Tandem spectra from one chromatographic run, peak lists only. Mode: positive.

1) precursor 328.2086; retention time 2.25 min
{"ions": [[70.0105, 12], [72.0273, 13], [84.0317, 6], [86.0471, 95], [116.0284, 100], [117.0297, 6], [149.0219, 7], [185.1348, 71], [186.1374, 9], [191.9416, 7], [192.9326, 17], [210.9452, 22], [215.1118, 14], [251.9528, 6]]}

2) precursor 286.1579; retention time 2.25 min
{"ions": [[70.0108, 24], [84.0313, 5], [86.0469, 77], [110.0274, 10], [116.0278, 100], [129.0620, 7], [143.0804, 69], [144.0839, 9], [156.0434, 4]]}

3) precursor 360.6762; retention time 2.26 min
{"ions": [[70.0109, 16], [84.0302, 22], [86.0467, 15], [110.0278, 100], [116.0273, 58], [129.0624, 75], [166.0295, 12], [176.0863, 15], [223.1309, 18], [226.0933, 20], [244.1062, 14], [251.1273, 19], [355.1491, 18], [360.6747, 12]]}

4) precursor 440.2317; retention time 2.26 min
{"ions": [[70.0108, 16], [110.0273, 18], [116.0286, 10], [127.0461, 68], [129.0629, 14], [143.0443, 17], [155.0468, 100], [171.0443, 25], [175.0872, 12], [183.1179, 18], [213.0974, 18], [255.1229, 11], [416.2169, 27], [425.2082, 14]]}

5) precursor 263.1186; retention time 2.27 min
{"ions": [[70.0107, 8], [103.0087, 14], [116.0279, 21], [120.0391, 100], [121.0426, 9], [185.9627, 5], [200.9902, 4]]}

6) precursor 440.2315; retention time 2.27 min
{"ions": [[70.0112, 15], [86.0098, 16], [110.0278, 14], [116.0284, 14], [127.0465, 100], [143.0447, 11], [155.0466, 99], [171.0437, 18], [183.1207, 17], [213.0974, 10], [255.1238, 17], [325.1739, 9], [416.2166, 24], [425.2097, 15]]}

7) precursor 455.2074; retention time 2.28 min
{"ions": [[70.0110, 16], [102.0095, 4], [167.0490, 10], [169.1011, 7], [171.0444, 4], [195.0479, 8], [213.0598, 5], [215.1130, 100], [216.1168, 10], [241.0588, 4]]}

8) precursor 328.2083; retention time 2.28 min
{"ions": [[70.0114, 15], [72.0270, 29], [86.0469, 100], [110.0283, 7], [116.0277, 92], [129.0624, 6], [149.0240, 7], [185.1353, 61], [186.1378, 7], [188.8946, 8], [192.9350, 15], [210.9447, 29], [229.1332, 7], [251.9497, 6]]}

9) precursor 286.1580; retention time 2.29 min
{"ions": [[70.0114, 16], [78.9694, 10], [84.0313, 5], [86.0469, 77], [110.0283, 15], [116.0277, 69], [117.0295, 6], [129.0623, 11], [143.0813, 100], [144.0852, 6], [156.0441, 6], [157.9777, 7], [175.9905, 7], [269.0267, 8]]}

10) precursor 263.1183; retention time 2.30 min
{"ions": [[70.0110, 5], [103.0091, 13], [116.0284, 22], [120.0392, 100], [121.0421, 8]]}

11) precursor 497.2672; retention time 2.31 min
{"ions": [[70.0112, 7], [127.0463, 28], [133.0221, 7], [155.0468, 55], [213.0607, 13], [230.0897, 100], [231.0923, 10], [240.1490, 5]]}

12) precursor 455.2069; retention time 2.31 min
{"ions": [[70.0110, 25], [86.0101, 10], [127.0470, 26], [143.0453, 11], [155.0476, 18], [167.0481, 12], [171.0441, 17], [173.0624, 8], [189.0585, 10], [195.0477, 10], [213.0603, 11], [215.1132, 100], [216.1157, 21], [286.1226, 12]]}

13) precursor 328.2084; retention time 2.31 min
{"ions": [[70.0112, 25], [72.0280, 29], [86.0468, 100], [104.9891, 7], [116.0284, 87], [117.0327, 8], [183.1168, 11], [185.1341, 97], [186.1393, 11], [188.8931, 7], [192.9330, 22], [210.9449, 27], [213.1330, 13], [251.9537, 14]]}

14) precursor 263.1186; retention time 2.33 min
{"ions": [[70.0114, 7], [103.0088, 11], [116.0280, 22], [120.0392, 100], [121.0424, 8]]}

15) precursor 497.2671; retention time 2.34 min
{"ions": [[70.0110, 9], [127.0469, 29], [133.0219, 7], [155.0463, 52], [156.0492, 4], [213.0614, 12], [230.0894, 100], [231.0934, 12]]}

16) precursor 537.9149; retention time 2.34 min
{"ions": [[70.0117, 21], [86.0104, 25], [143.0440, 26], [145.0241, 40], [171.0449, 56], [173.0246, 95], [175.0866, 26], [242.0896, 37], [288.0658, 36], [310.1334, 24], [331.1469, 63], [399.1861, 24], [416.2187, 100], [417.2156, 23]]}

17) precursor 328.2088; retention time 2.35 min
{"ions": [[70.0112, 12], [72.0273, 25], [86.0471, 83], [116.0284, 100], [149.0230, 6], [183.1180, 7], [185.1344, 55], [186.1382, 6], [188.8942, 6], [192.9333, 17], [210.9484, 16], [213.1330, 6], [229.1293, 11], [251.9543, 7]]}

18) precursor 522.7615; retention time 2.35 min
{"ions": [[86.0472, 40], [120.0368, 20], [129.0612, 41], [148.0240, 24], [155.0471, 21], [171.0438, 25], [173.0583, 21], [187.0784, 56], [235.0692, 26], [242.1257, 21], [244.1094, 50], [332.1311, 100], [342.1556, 26], [357.1653, 95]]}

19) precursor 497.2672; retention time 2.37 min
{"ions": [[70.0112, 13], [127.0466, 24], [133.0221, 5], [155.0469, 54], [213.0608, 13], [230.0893, 100], [231.0922, 15]]}

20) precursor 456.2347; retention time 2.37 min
{"ions": [[70.0107, 48], [86.0105, 22], [116.0278, 22], [127.0464, 98], [129.0635, 24], [143.0455, 27], [155.0464, 81], [169.1000, 18], [171.0456, 44], [173.0614, 29], [189.0580, 21], [215.1123, 100], [286.1230, 29], [302.1531, 29]]}

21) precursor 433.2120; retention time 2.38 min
{"ions": [[70.0111, 27], [86.0115, 33], [112.0436, 29], [116.0280, 22], [120.0391, 59], [127.0477, 23], [129.0627, 27], [143.0434, 41], [155.0476, 26], [171.0441, 46], [209.0630, 32], [286.1325, 100], [416.2152, 39], [433.2113, 52]]}

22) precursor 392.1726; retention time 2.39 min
{"ions": [[70.0121, 29], [84.0304, 7], [86.0477, 8], [110.0277, 7], [116.0273, 7], [120.0397, 58], [129.0632, 10], [130.0106, 6], [136.0382, 11], [148.0244, 11], [148.9871, 17], [149.0230, 13], [245.0919, 100], [246.0949, 11]]}

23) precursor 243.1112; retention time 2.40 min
{"ions": [[83.9943, 100], [86.0465, 74], [98.9287, 91], [116.9435, 46], [132.0635, 15], [134.9591, 19], [140.9743, 11], [152.9714, 9], [156.9931, 8], [167.9512, 12], [182.9774, 17], [185.9633, 27], [197.1025, 10], [200.9895, 44]]}

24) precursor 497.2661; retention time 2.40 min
{"ions": [[70.0115, 32], [86.0100, 19], [116.0294, 13], [120.0390, 13], [127.0462, 38], [129.0637, 14], [155.0464, 90], [156.0441, 10], [171.0444, 22], [213.0587, 21], [230.0887, 100], [231.0910, 13], [399.1911, 11], [416.2180, 21]]}

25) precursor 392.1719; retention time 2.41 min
{"ions": [[70.0116, 35], [83.9935, 8], [86.0467, 13], [110.0267, 13], [116.0292, 9], [120.0392, 68], [129.0641, 11], [136.0382, 37], [148.0244, 8], [148.9876, 11], [217.1084, 10], [245.0917, 100], [246.0928, 8], [279.1169, 8]]}

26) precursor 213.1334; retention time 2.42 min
{"ions": [[72.8847, 9], [84.0316, 5], [90.8987, 42], [98.9280, 8], [110.0262, 6], [130.9259, 6], [132.9187, 97], [142.9180, 21], [148.9376, 6], [149.9236, 10], [150.9333, 100], [167.9408, 11], [168.9438, 10], [173.9562, 8]]}

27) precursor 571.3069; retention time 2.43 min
{"ions": [[70.0112, 6], [133.0219, 5], [197.1001, 5], [213.0608, 11], [215.1132, 41], [216.1172, 5], [230.0897, 100], [231.0921, 12], [243.1117, 23], [329.1680, 6]]}

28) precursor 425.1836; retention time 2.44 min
{"ions": [[116.0285, 18], [120.0396, 16], [129.0637, 9], [171.0469, 9], [198.0631, 21], [246.0910, 21], [263.1172, 13], [264.1026, 100], [265.1041, 15], [289.1368, 11], [341.1356, 46], [342.1397, 10], [389.1606, 45], [390.1651, 12]]}

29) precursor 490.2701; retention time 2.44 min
{"ions": [[116.0284, 15], [198.0851, 25], [212.1021, 53], [216.0974, 100], [230.1143, 39], [234.1104, 38], [263.1555, 53], [291.1530, 33], [293.1682, 22], [311.1803, 76], [321.1649, 18], [329.1938, 15], [339.1773, 16], [406.2245, 17]]}

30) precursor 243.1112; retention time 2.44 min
{"ions": [[98.9290, 34], [116.9433, 22], [130.0253, 28], [132.0421, 15], [144.0439, 17], [156.0456, 15], [157.0540, 55], [167.0407, 61], [168.0470, 48], [170.0645, 44], [171.0718, 59], [172.0800, 89], [182.0659, 100], [228.0774, 17]]}

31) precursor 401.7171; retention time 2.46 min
{"ions": [[70.0111, 34], [84.0304, 29], [129.0634, 39], [130.0102, 31], [136.0370, 57], [147.0399, 62], [181.1037, 25], [200.1097, 14], [227.0779, 22], [233.1044, 25], [244.1062, 100], [261.1040, 18], [281.1791, 18], [299.1916, 29]]}

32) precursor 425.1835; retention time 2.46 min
{"ions": [[116.0283, 15], [120.0389, 16], [198.0627, 25], [228.0767, 8], [246.0900, 20], [263.1185, 12], [264.1028, 100], [265.1057, 18], [289.1375, 11], [341.1354, 61], [342.1398, 11], [389.1600, 42], [390.1641, 9], [407.1737, 9]]}

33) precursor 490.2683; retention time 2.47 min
{"ions": [[116.0279, 15], [150.0555, 14], [198.0844, 26], [212.1017, 44], [216.0977, 100], [230.1136, 27], [234.1108, 37], [263.1551, 71], [291.1519, 31], [293.1689, 21], [311.1810, 64], [329.1945, 16], [339.1791, 14], [406.2252, 17]]}

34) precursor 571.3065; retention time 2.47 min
{"ions": [[70.0111, 5], [129.0622, 4], [133.0215, 7], [155.0480, 4], [197.0999, 5], [213.0607, 12], [213.0968, 7], [215.1127, 42], [216.1142, 6], [230.0895, 100], [231.0932, 12], [243.1112, 23], [329.1677, 6]]}

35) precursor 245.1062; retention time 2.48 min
{"ions": [[83.9935, 18], [86.0470, 15], [130.0253, 22], [157.0544, 32], [167.0409, 49], [168.0484, 35], [170.0638, 33], [171.0721, 50], [172.0794, 80], [182.0660, 100], [185.9641, 28], [186.8977, 26], [200.9891, 31], [228.0768, 16]]}

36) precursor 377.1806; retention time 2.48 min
{"ions": [[70.0118, 22], [84.0306, 20], [112.0325, 100], [116.0278, 14], [120.0391, 12], [129.0628, 20], [136.0371, 20], [178.0542, 15], [196.0674, 19], [214.0824, 19], [215.1116, 36], [232.0949, 66], [257.1295, 52], [341.1557, 41]]}

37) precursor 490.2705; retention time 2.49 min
{"ions": [[116.0284, 14], [150.0556, 18], [198.0852, 23], [212.1014, 40], [216.0972, 100], [217.1015, 11], [230.1154, 27], [234.1106, 31], [263.1547, 57], [264.1565, 11], [291.1527, 28], [293.1697, 16], [311.1803, 39], [329.1935, 16]]}

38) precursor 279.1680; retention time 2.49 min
{"ions": [[70.0108, 11], [84.0311, 21], [86.0463, 12], [98.9287, 30], [116.0278, 49], [116.9426, 16], [129.0625, 100], [134.9570, 9], [176.9585, 13], [194.9724, 12], [212.1143, 7], [212.9842, 7], [230.1259, 24], [256.1437, 10]]}

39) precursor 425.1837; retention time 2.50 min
{"ions": [[86.0462, 10], [116.0281, 29], [120.0396, 24], [129.0623, 19], [198.0613, 13], [228.0782, 12], [246.0892, 26], [264.1036, 100], [265.1087, 22], [289.1375, 13], [341.1355, 63], [342.1400, 15], [389.1602, 45], [390.1633, 11]]}

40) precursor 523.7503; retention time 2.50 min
{"ions": [[70.0112, 15], [84.0304, 13], [86.0472, 12], [129.0627, 19], [171.0444, 10], [213.0975, 18], [217.0931, 100], [218.0963, 16], [226.0933, 10], [244.0697, 17], [244.1065, 11], [245.0913, 13], [359.1070, 12], [438.2180, 11]]}

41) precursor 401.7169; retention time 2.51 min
{"ions": [[70.0111, 26], [84.0301, 39], [86.0457, 33], [110.0265, 26], [129.0623, 100], [132.0632, 28], [136.0382, 53], [143.0821, 26], [147.0409, 55], [157.0639, 27], [171.0424, 40], [227.0809, 29], [244.1066, 77], [299.1935, 26]]}

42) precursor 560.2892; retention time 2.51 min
{"ions": [[70.0107, 19], [84.0314, 10], [127.0469, 15], [129.0632, 16], [155.0453, 9], [171.0453, 10], [173.0600, 12], [203.0742, 31], [217.0924, 100], [218.0971, 11], [230.1266, 13], [231.0734, 34], [244.1045, 10], [329.2033, 9]]}

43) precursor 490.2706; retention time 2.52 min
{"ions": [[86.0466, 22], [116.0277, 17], [129.0630, 17], [150.0554, 16], [198.0844, 27], [212.1005, 43], [216.0974, 100], [230.1147, 27], [234.1117, 31], [263.1546, 66], [291.1527, 25], [293.1674, 15], [311.1816, 39], [406.2219, 15]]}

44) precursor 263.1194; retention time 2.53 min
{"ions": [[103.0084, 7], [110.0268, 6], [116.0289, 14], [116.9434, 6], [120.0392, 100], [121.0440, 6], [156.9938, 12], [167.9498, 11], [170.0360, 20], [182.9760, 14], [185.9646, 9], [187.9596, 6], [200.9890, 18], [261.1060, 11]]}

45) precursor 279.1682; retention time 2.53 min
{"ions": [[70.0112, 23], [84.0308, 21], [98.9287, 100], [116.0289, 31], [116.9432, 62], [120.0387, 13], [129.0630, 87], [134.9585, 22], [158.9639, 19], [176.9587, 33], [194.9716, 51], [212.9834, 28], [230.1227, 15], [256.1451, 15]]}

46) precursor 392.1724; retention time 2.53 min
{"ions": [[70.0115, 21], [83.9945, 14], [84.0316, 12], [86.0473, 22], [110.0277, 20], [116.0276, 28], [120.0393, 73], [136.0379, 64], [148.9877, 11], [149.0240, 13], [245.0903, 100], [246.0944, 9], [249.1393, 10], [274.9542, 9]]}

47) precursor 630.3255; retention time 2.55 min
{"ions": [[129.0625, 5], [147.0400, 16], [227.0781, 5], [240.1110, 8], [244.1070, 100], [245.1098, 15], [369.1806, 7], [387.1922, 7], [391.1886, 9], [630.3268, 24]]}

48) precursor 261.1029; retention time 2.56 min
{"ions": [[86.0100, 16], [98.9296, 23], [103.0084, 8], [114.0123, 25], [116.9434, 11], [120.0392, 100], [121.0426, 10], [134.9585, 9], [169.0289, 6], [170.0364, 53], [170.0642, 8], [200.9891, 8], [233.1053, 6], [261.1040, 11]]}

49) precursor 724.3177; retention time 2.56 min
{"ions": [[185.0622, 30], [217.0557, 28], [235.0844, 14], [253.0977, 21], [288.1006, 18], [314.1379, 15], [332.1438, 16], [357.1649, 14], [437.1958, 100], [438.2005, 19], [454.2224, 12], [508.2367, 17], [721.3923, 18], [724.3203, 13]]}

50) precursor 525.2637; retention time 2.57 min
{"ions": [[70.0107, 22], [86.0460, 15], [110.0275, 13], [127.0473, 17], [130.0114, 18], [143.0439, 14], [147.0401, 48], [155.0465, 24], [171.0450, 21], [213.0964, 26], [215.1120, 16], [227.0825, 21], [244.1068, 100], [245.1074, 16]]}

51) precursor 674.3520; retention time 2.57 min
{"ions": [[147.0386, 9], [155.0443, 7], [213.0968, 6], [227.0771, 7], [233.1039, 18], [244.1062, 100], [245.1077, 10], [261.1024, 15], [268.1459, 6], [376.1781, 6], [407.1827, 7], [504.2414, 23], [505.2469, 6], [672.3326, 6]]}

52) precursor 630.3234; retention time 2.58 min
{"ions": [[70.0109, 5], [129.0631, 7], [147.0403, 16], [227.0774, 6], [240.1107, 9], [244.1070, 100], [245.1095, 12], [369.1798, 7], [387.1921, 7], [391.1880, 9], [630.3241, 23]]}

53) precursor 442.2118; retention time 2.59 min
{"ions": [[83.9942, 57], [86.0465, 53], [102.0091, 50], [110.0280, 75], [116.0274, 65], [129.0634, 65], [140.0335, 48], [203.0757, 100], [213.0973, 88], [217.0565, 68], [235.0944, 56], [244.1054, 44], [245.0545, 77], [253.1070, 61]]}

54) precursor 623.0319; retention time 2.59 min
{"ions": [[289.9262, 4], [331.9387, 8], [351.9459, 8], [353.9461, 4], [393.9627, 16], [413.9684, 11], [415.9649, 12], [455.9791, 15], [475.9879, 21], [477.9842, 35], [540.0040, 87], [541.0043, 9], [558.0135, 32], [623.0320, 100]]}

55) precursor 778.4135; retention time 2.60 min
{"ions": [[127.0462, 12], [155.0467, 18], [187.0784, 7], [325.1373, 8], [325.1719, 7], [357.1635, 16], [394.2357, 9], [422.2298, 12], [454.2227, 69], [455.2256, 14], [511.2474, 33], [512.2469, 11], [592.3067, 8], [778.4146, 100]]}

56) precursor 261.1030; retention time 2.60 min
{"ions": [[84.0305, 7], [86.0106, 8], [98.9291, 100], [101.9042, 9], [114.0117, 10], [116.9442, 47], [120.0395, 51], [134.9578, 23], [152.9732, 10], [156.9940, 10], [170.0362, 22], [182.9762, 15], [185.9634, 13], [200.9900, 29]]}

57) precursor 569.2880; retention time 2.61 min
{"ions": [[70.0119, 23], [129.0617, 27], [143.0447, 38], [155.0461, 31], [171.0435, 46], [183.1185, 25], [213.0963, 100], [214.0968, 20], [243.0853, 37], [356.1814, 23], [442.2354, 38], [496.7600, 38], [555.2874, 45], [567.7188, 21]]}

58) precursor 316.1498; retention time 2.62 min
{"ions": [[70.0109, 15], [112.0436, 9], [149.0239, 10], [155.0824, 5], [157.0739, 4], [183.0936, 11], [194.9708, 6], [200.1228, 19], [213.0616, 11], [227.0898, 7], [229.1301, 7], [255.0877, 10], [272.1157, 100], [273.1178, 11]]}

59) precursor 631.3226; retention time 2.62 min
{"ions": [[70.0101, 3], [227.0874, 6], [229.1299, 17], [240.1124, 3], [244.1074, 17], [255.0876, 10], [272.1164, 10], [302.1185, 5], [375.1704, 4], [386.1371, 3], [518.2362, 10], [614.2974, 11], [615.3015, 3], [631.3237, 100]]}

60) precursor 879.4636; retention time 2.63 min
{"ions": [[155.0470, 8], [187.0791, 7], [325.1361, 7], [341.2039, 7], [357.1646, 12], [454.2230, 90], [455.2258, 27], [511.2466, 52], [512.2499, 14], [523.2856, 10], [693.3558, 9], [721.3942, 12], [722.3938, 6], [879.4628, 100]]}

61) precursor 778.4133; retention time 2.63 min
{"ions": [[127.0457, 12], [155.0466, 29], [187.0782, 15], [244.1065, 13], [268.1085, 10], [357.1645, 16], [422.2315, 15], [454.2242, 77], [455.2289, 15], [496.7600, 15], [511.2463, 32], [512.2466, 10], [592.3101, 13], [778.4141, 100]]}

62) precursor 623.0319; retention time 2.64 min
{"ions": [[331.9399, 6], [341.1685, 5], [351.9472, 5], [393.9613, 14], [413.9690, 11], [415.9617, 9], [455.9804, 14], [457.9779, 5], [475.9881, 17], [477.9839, 31], [540.0032, 75], [541.0078, 10], [558.0147, 26], [623.0328, 100]]}

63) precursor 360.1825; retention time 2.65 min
{"ions": [[70.0112, 32], [104.0080, 16], [116.0281, 10], [120.0392, 19], [181.0664, 5], [183.1197, 6], [201.0778, 7], [213.0973, 21], [217.1078, 6], [229.1308, 100], [230.1347, 9]]}

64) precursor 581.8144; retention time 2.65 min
{"ions": [[143.0448, 12], [143.0805, 37], [155.0464, 14], [171.0443, 33], [183.1184, 25], [353.2061, 24], [381.2027, 11], [411.7183, 37], [412.2195, 20], [496.7594, 100], [497.2588, 50], [497.7577, 16], [555.2872, 32], [556.2883, 11]]}

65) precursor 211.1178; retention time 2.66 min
{"ions": [[70.0103, 31], [86.0476, 29], [98.0132, 36], [114.0482, 11], [127.0445, 10], [138.0904, 49], [148.9387, 10], [150.9322, 11], [153.0304, 15], [154.0378, 100], [155.0430, 20], [155.1200, 19], [183.1188, 32], [211.1162, 47]]}

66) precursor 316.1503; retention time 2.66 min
{"ions": [[70.0114, 10], [98.9280, 9], [104.9890, 12], [149.0239, 51], [150.0281, 10], [176.9591, 14], [183.0916, 12], [194.9718, 23], [200.1218, 14], [212.9845, 18], [213.0596, 13], [255.0899, 10], [272.1163, 100], [273.1205, 9]]}

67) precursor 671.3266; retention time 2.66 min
{"ions": [[70.0114, 5], [227.0783, 9], [296.1071, 6], [324.1401, 9], [342.1524, 6], [358.1849, 23], [359.1891, 4], [455.2435, 100], [456.2470, 24], [457.2492, 4]]}

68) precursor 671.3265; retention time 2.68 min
{"ions": [[70.0110, 5], [195.0849, 4], [227.0783, 11], [243.1114, 5], [244.1075, 5], [296.1069, 7], [324.1406, 10], [342.1526, 6], [358.1852, 24], [359.1894, 5], [455.2440, 100], [456.2470, 26], [457.2501, 5]]}

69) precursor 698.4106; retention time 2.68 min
{"ions": [[171.0791, 10], [183.1197, 37], [211.1177, 56], [217.0922, 70], [268.1458, 25], [294.1641, 17], [312.1754, 100], [313.1803, 18], [318.1507, 53], [365.2078, 9], [383.2191, 15], [482.2914, 26], [528.3016, 58], [529.3045, 18]]}

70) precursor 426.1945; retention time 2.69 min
{"ions": [[70.0116, 9], [110.0279, 4], [116.0282, 29], [120.0391, 64], [121.0427, 6], [136.0373, 100], [137.0423, 10], [279.1140, 5], [283.1261, 18]]}

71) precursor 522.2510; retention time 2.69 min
{"ions": [[70.0111, 8], [86.0104, 26], [120.0384, 8], [136.0362, 23], [143.0446, 21], [171.0444, 45], [189.0936, 14], [193.0694, 31], [229.1339, 10], [248.0724, 10], [302.1551, 100], [303.1590, 19], [438.1978, 13], [486.2175, 10]]}

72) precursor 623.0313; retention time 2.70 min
{"ions": [[289.9245, 4], [331.9394, 8], [351.9473, 7], [353.9447, 5], [393.9608, 16], [413.9666, 13], [415.9649, 10], [455.9816, 13], [475.9889, 16], [477.9843, 30], [540.0029, 81], [541.0068, 9], [558.0140, 28], [623.0329, 100]]}

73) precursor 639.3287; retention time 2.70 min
{"ions": [[213.1355, 27], [226.0950, 49], [231.0738, 20], [312.1393, 30], [350.1601, 22], [355.1487, 28], [411.7211, 19], [428.1357, 22], [472.2346, 100], [496.7578, 51], [497.2617, 46], [542.3163, 21], [555.2901, 19], [612.3070, 32]]}

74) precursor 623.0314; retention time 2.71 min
{"ions": [[289.9233, 4], [331.9400, 7], [351.9467, 8], [393.9601, 18], [413.9664, 10], [415.9651, 9], [455.9807, 14], [475.9873, 19], [477.9832, 33], [540.0026, 80], [541.0039, 10], [558.0149, 28], [559.0195, 4], [623.0328, 100]]}

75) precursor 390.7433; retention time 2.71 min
{"ions": [[70.0104, 15], [84.0307, 21], [129.0626, 19], [130.0116, 14], [147.0398, 43], [169.1009, 12], [181.1025, 25], [183.1182, 22], [188.0397, 18], [197.1379, 17], [227.0797, 19], [244.1065, 100], [323.2306, 19], [341.2413, 31]]}

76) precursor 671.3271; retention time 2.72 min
{"ions": [[116.0279, 6], [120.0400, 9], [127.0479, 6], [213.0604, 6], [213.0971, 8], [227.0786, 13], [243.1111, 6], [296.1071, 8], [324.1414, 7], [325.1457, 6], [358.1864, 25], [359.1881, 7], [455.2443, 100], [456.2452, 27]]}

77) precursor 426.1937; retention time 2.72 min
{"ions": [[70.0118, 10], [86.0477, 7], [110.0275, 12], [116.0285, 27], [120.0392, 77], [136.0375, 100], [137.0402, 8], [283.1250, 19], [289.1337, 7], [296.1267, 30], [316.1551, 14], [318.1443, 11], [337.6666, 13], [346.6537, 7]]}

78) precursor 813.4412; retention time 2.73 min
{"ions": [[183.1191, 19], [211.1178, 30], [217.0924, 42], [294.1637, 17], [312.1761, 88], [313.1780, 18], [318.1505, 40], [383.1812, 14], [496.2721, 13], [528.3000, 100], [529.3029, 27], [597.3234, 59], [598.3268, 20], [813.4415, 24]]}

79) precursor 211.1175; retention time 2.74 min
{"ions": [[70.0113, 50], [71.9918, 13], [86.0466, 13], [98.0132, 59], [110.0271, 15], [114.0492, 52], [127.0461, 13], [138.0899, 73], [139.0939, 11], [153.0296, 14], [154.0396, 74], [183.1190, 35], [194.0894, 11], [211.1180, 100]]}

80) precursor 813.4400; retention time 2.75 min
{"ions": [[183.1188, 19], [211.1176, 26], [217.0925, 51], [294.1668, 17], [312.1758, 99], [313.1804, 15], [318.1514, 44], [383.1833, 17], [496.2739, 14], [528.3006, 100], [529.3024, 27], [597.3240, 53], [598.3301, 19], [813.4434, 23]]}

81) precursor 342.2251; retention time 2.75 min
{"ions": [[70.0110, 29], [84.0310, 7], [86.0464, 20], [110.0274, 21], [120.0397, 4], [129.0619, 5], [183.1203, 6], [229.1306, 100], [230.1334, 16]]}

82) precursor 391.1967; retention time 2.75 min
{"ions": [[70.0109, 12], [84.0305, 23], [86.0468, 9], [112.0324, 100], [129.0616, 13], [130.0104, 14], [147.0385, 10], [196.0680, 16], [214.0807, 22], [229.1312, 24], [232.0938, 40], [244.1038, 12], [271.1467, 40], [355.1733, 46]]}

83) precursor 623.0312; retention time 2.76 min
{"ions": [[331.9383, 6], [351.9466, 5], [393.9594, 15], [413.9676, 9], [415.9640, 12], [455.9795, 12], [457.9768, 5], [475.9871, 18], [477.9828, 31], [540.0032, 78], [541.0040, 10], [558.0138, 27], [559.0165, 4], [623.0322, 100]]}

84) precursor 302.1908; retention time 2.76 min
{"ions": [[69.0153, 12], [70.0089, 9], [82.0140, 8], [83.9946, 8], [84.0312, 10], [86.0477, 100], [87.0491, 9], [101.9039, 8], [110.0284, 20], [120.0385, 14], [132.0634, 12], [143.0811, 87], [144.0860, 10], [196.9883, 7]]}

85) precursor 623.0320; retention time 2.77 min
{"ions": [[331.9389, 9], [351.9472, 6], [373.9521, 4], [393.9602, 15], [413.9675, 12], [415.9632, 10], [455.9791, 13], [457.9743, 5], [475.9870, 17], [477.9836, 28], [540.0029, 80], [541.0059, 7], [558.0151, 29], [623.0315, 100]]}

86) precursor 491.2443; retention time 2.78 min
{"ions": [[70.0115, 27], [86.0471, 6], [102.0093, 7], [116.0271, 11], [120.0389, 15], [129.0647, 8], [166.0541, 8], [171.0434, 9], [201.0970, 22], [209.0657, 8], [213.0969, 32], [214.1004, 11], [263.1190, 100], [264.1214, 22]]}

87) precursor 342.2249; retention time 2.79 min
{"ions": [[70.0121, 34], [83.9944, 7], [84.0313, 17], [86.0470, 39], [104.9876, 12], [110.0278, 54], [120.0387, 10], [129.0637, 7], [136.0355, 7], [147.0767, 12], [163.0431, 7], [183.1176, 37], [197.0989, 8], [229.1302, 100]]}

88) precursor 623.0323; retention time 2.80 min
{"ions": [[244.1073, 10], [331.9395, 9], [341.1694, 9], [351.9488, 6], [393.9595, 16], [413.9666, 11], [415.9623, 13], [455.9810, 16], [475.9878, 21], [477.9832, 34], [540.0031, 88], [541.0061, 9], [558.0133, 28], [623.0317, 100]]}

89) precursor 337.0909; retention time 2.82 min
{"ions": [[70.0123, 12], [84.0324, 10], [98.9288, 14], [101.9043, 42], [110.0269, 31], [119.9187, 35], [120.0392, 21], [137.9318, 10], [179.9334, 47], [197.9460, 100], [215.9590, 74], [257.9555, 9], [292.9674, 13], [337.0923, 14]]}

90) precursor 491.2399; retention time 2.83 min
{"ions": [[70.0111, 27], [86.0473, 18], [110.0270, 13], [116.0276, 28], [120.0402, 20], [129.0624, 15], [136.0385, 25], [206.0737, 12], [213.0968, 100], [214.1006, 16], [215.1118, 11], [229.1334, 13], [251.0981, 17], [263.1176, 31]]}

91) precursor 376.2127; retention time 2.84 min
{"ions": [[70.0109, 12], [84.0307, 9], [86.0471, 38], [102.0093, 5], [103.0102, 5], [116.0275, 30], [120.0389, 100], [121.0413, 9], [129.0642, 6], [167.0503, 7], [215.1129, 7], [233.1412, 19], [243.1107, 8], [244.1437, 8]]}

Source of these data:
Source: Bacteroides vulgatus
MS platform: impact HD
Setting: anaerobic
Treatment: no supplement (control)
Strain: ATCC 8482
Extract: 50% methanol-water
Time: 48 h
Medium: diluted BHI
Dataset: Human Gut Bacteria Pilot Biotransformation
Keywords: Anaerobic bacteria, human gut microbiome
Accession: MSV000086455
